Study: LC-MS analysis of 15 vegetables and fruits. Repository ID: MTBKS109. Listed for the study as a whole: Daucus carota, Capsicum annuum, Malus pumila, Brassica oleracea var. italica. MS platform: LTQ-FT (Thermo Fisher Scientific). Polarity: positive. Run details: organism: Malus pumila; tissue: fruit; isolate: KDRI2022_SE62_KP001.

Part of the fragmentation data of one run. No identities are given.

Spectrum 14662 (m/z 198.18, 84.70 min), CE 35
68.82 = 0.47; 78.91 = 0.22; 80.92 = 0.40; 82.88 = 1.00; 85.93 = 0.23; 92.86 = 0.44; 94.94 = 0.42; 96.99 = 0.76; 107.00 = 0.46; 110.90 = 0.32; 113.99 = 0.28; 120.92 = 0.49; 127.91 = 0.25; 179.95 = 0.19

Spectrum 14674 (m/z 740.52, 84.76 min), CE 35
599.50 = 1.00

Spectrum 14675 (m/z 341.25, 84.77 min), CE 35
109.01 = 0.02; 121.03 = 0.05; 135.06 = 0.05; 149.03 = 0.04; 173.01 = 0.02; 183.05 = 0.02; 217.12 = 0.05; 231.19 = 0.02; 245.24 = 0.03; 247.27 = 0.08; 259.25 = 0.02; 299.26 = 0.03; 305.32 = 0.04; 323.24 = 1.00

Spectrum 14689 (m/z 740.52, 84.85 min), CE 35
599.50 = 1.00

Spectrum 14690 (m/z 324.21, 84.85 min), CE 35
212.10 = 0.03; 268.15 = 1.00; 306.17 = 0.02

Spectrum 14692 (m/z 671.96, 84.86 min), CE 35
349.38 = 0.35; 427.21 = 0.26; 442.39 = 0.26; 481.17 = 0.33; 513.15 = 0.26; 556.69 = 0.38; 577.71 = 0.26; 601.80 = 0.34; 611.33 = 0.55; 635.34 = 0.43; 636.97 = 0.33; 639.51 = 0.48; 653.36 = 1.00; 654.42 = 0.28

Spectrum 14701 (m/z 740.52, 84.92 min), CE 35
599.49 = 1.00

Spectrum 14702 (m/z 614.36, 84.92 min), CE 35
256.20 = 0.25; 306.28 = 0.24; 321.46 = 0.25; 351.84 = 0.20; 501.60 = 0.33; 540.32 = 0.31; 554.47 = 0.24; 556.21 = 0.21; 561.38 = 0.43; 573.21 = 0.32; 578.10 = 0.28; 595.56 = 0.41; 596.53 = 1.00; 606.11 = 0.24

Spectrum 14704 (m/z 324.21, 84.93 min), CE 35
212.10 = 0.03; 268.15 = 1.00

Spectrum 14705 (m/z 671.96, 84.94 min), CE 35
361.29 = 0.11; 423.50 = 0.13; 434.15 = 0.13; 435.11 = 0.13; 525.23 = 0.25; 539.43 = 0.16; 551.32 = 0.12; 567.12 = 0.28; 599.61 = 0.23; 608.14 = 0.14; 623.45 = 0.17; 625.76 = 0.32; 635.52 = 0.35; 653.66 = 1.00

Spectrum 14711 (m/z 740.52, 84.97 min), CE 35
599.55 = 1.00; 600.51 = 0.27

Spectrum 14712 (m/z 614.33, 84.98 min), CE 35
321.11 = 0.16; 349.40 = 0.14; 352.20 = 0.44; 357.35 = 0.17; 501.47 = 0.24; 546.64 = 0.15; 554.92 = 0.17; 556.51 = 0.17; 572.40 = 0.41; 573.14 = 0.22; 595.30 = 0.14; 596.35 = 1.00; 597.40 = 0.20; 605.17 = 0.15

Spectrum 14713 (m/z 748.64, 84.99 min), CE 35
560.36 = 0.67; 567.11 = 0.92; 577.90 = 0.43; 667.52 = 0.42; 681.64 = 0.60; 686.51 = 0.79; 694.72 = 0.55; 702.77 = 0.79; 704.32 = 0.44; 712.61 = 0.71; 716.66 = 0.53; 719.48 = 0.76; 730.40 = 1.00; 731.66 = 0.94

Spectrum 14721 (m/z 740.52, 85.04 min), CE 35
599.53 = 1.00; 600.51 = 0.33

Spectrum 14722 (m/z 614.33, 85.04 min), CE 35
270.19 = 0.16; 352.17 = 0.18; 391.67 = 0.36; 400.44 = 0.20; 458.48 = 0.16; 481.72 = 0.18; 540.72 = 0.23; 542.45 = 0.26; 554.30 = 0.20; 556.41 = 0.27; 572.31 = 0.31; 595.90 = 1.00; 596.58 = 0.27; 597.42 = 0.26

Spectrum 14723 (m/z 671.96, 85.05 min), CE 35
289.24 = 0.18; 333.14 = 0.19; 395.39 = 0.16; 507.24 = 0.20; 546.09 = 0.16; 567.30 = 0.26; 569.92 = 0.15; 597.49 = 0.19; 611.31 = 0.19; 625.42 = 0.25; 627.69 = 0.17; 637.43 = 0.22; 653.38 = 1.00; 654.41 = 0.42

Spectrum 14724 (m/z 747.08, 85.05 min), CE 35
336.27 = 0.34; 387.35 = 0.26; 388.54 = 0.26; 434.31 = 0.22; 491.73 = 0.26; 523.15 = 0.22; 609.57 = 0.44; 610.45 = 0.21; 692.68 = 0.23; 700.20 = 0.67; 702.33 = 0.22; 710.48 = 0.50; 728.16 = 0.29; 729.11 = 1.00

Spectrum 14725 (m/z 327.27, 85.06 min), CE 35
111.05 = 0.03; 129.02 = 0.03; 130.04 = 0.04; 143.02 = 0.03; 154.98 = 0.03; 200.07 = 0.03; 214.04 = 0.05; 228.10 = 0.06; 249.06 = 0.02; 249.99 = 0.07; 282.24 = 0.06; 292.23 = 0.03; 300.16 = 0.03; 310.21 = 1.00

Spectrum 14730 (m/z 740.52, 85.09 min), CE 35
599.53 = 1.00; 600.51 = 0.32

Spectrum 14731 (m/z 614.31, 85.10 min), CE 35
352.17 = 0.70; 357.29 = 0.49; 363.46 = 0.42; 409.41 = 0.46; 483.24 = 0.39; 516.61 = 0.45; 538.47 = 0.66; 570.65 = 0.43; 572.48 = 0.50; 585.67 = 0.39; 595.54 = 1.00; 596.22 = 0.75; 597.37 = 0.65; 603.26 = 0.39

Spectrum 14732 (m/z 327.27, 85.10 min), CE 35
109.01 = 0.02; 128.99 = 0.03; 130.04 = 0.02; 143.01 = 0.04; 213.07 = 0.03; 214.10 = 0.05; 228.09 = 0.03; 249.13 = 0.03; 250.25 = 0.08; 282.29 = 0.09; 292.35 = 0.06; 297.24 = 0.03; 309.50 = 0.10; 310.23 = 1.00

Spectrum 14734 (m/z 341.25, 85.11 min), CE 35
109.04 = 0.01; 121.04 = 0.01; 123.06 = 0.02; 130.98 = 0.01; 211.14 = 0.01; 247.20 = 0.03; 249.38 = 0.02; 255.21 = 0.02; 296.16 = 0.01; 296.98 = 0.01; 301.16 = 0.01; 307.20 = 0.05; 325.21 = 1.00; 326.03 = 0.01

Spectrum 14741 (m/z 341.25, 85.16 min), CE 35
106.95 = 0.02; 109.01 = 0.02; 120.94 = 0.04; 135.06 = 0.06; 149.10 = 0.03; 156.96 = 0.02; 173.00 = 0.02; 187.06 = 0.02; 231.17 = 0.03; 245.20 = 0.03; 247.32 = 0.08; 259.22 = 0.02; 305.23 = 0.03; 323.24 = 1.00

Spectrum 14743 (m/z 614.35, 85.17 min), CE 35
307.49 = 0.24; 358.19 = 0.25; 513.24 = 0.33; 554.40 = 0.33; 567.56 = 0.24; 568.58 = 0.55; 569.25 = 0.36; 570.68 = 0.44; 572.42 = 0.52; 573.24 = 0.31; 578.47 = 0.29; 582.53 = 0.36; 596.25 = 1.00; 597.26 = 0.38

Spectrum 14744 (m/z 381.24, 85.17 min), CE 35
237.10 = 0.02; 249.09 = 0.02; 293.12 = 0.03; 294.78 = 0.02; 307.33 = 0.03; 308.38 = 0.04; 311.24 = 0.02; 319.20 = 0.03; 321.22 = 0.03; 323.20 = 0.06; 335.33 = 0.04; 345.17 = 0.03; 363.21 = 1.00; 364.40 = 0.03

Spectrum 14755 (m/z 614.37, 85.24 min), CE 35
237.17 = 0.18; 307.36 = 0.17; 334.47 = 0.20; 352.04 = 0.41; 394.37 = 0.17; 463.24 = 0.33; 554.47 = 0.22; 568.58 = 0.22; 572.48 = 0.37; 578.40 = 0.69; 579.10 = 0.50; 590.39 = 0.27; 596.24 = 1.00; 597.48 = 0.58

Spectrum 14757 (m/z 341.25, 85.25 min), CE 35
108.90 = 0.02; 120.98 = 0.01; 123.05 = 0.02; 130.93 = 0.01; 151.03 = 0.01; 183.03 = 0.01; 195.11 = 0.01; 212.91 = 0.02; 247.26 = 0.04; 249.19 = 0.02; 297.24 = 0.02; 301.24 = 0.01; 307.21 = 0.06; 325.17 = 1.00

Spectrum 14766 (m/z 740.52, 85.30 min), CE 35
599.58 = 1.00; 721.86 = 0.01

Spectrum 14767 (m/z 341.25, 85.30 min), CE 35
107.00 = 0.02; 121.02 = 0.06; 135.04 = 0.06; 149.07 = 0.03; 157.01 = 0.02; 172.99 = 0.02; 187.10 = 0.02; 231.17 = 0.04; 245.15 = 0.04; 247.18 = 0.07; 259.18 = 0.02; 299.30 = 0.02; 305.22 = 0.03; 323.23 = 1.00

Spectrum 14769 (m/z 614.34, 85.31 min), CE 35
205.22 = 0.33; 356.38 = 0.33; 357.18 = 0.93; 392.98 = 0.30; 415.29 = 0.32; 485.94 = 0.52; 487.30 = 0.29; 554.11 = 0.35; 555.64 = 0.31; 578.13 = 0.39; 579.14 = 0.59; 595.91 = 1.00; 596.63 = 0.86; 597.27 = 0.61
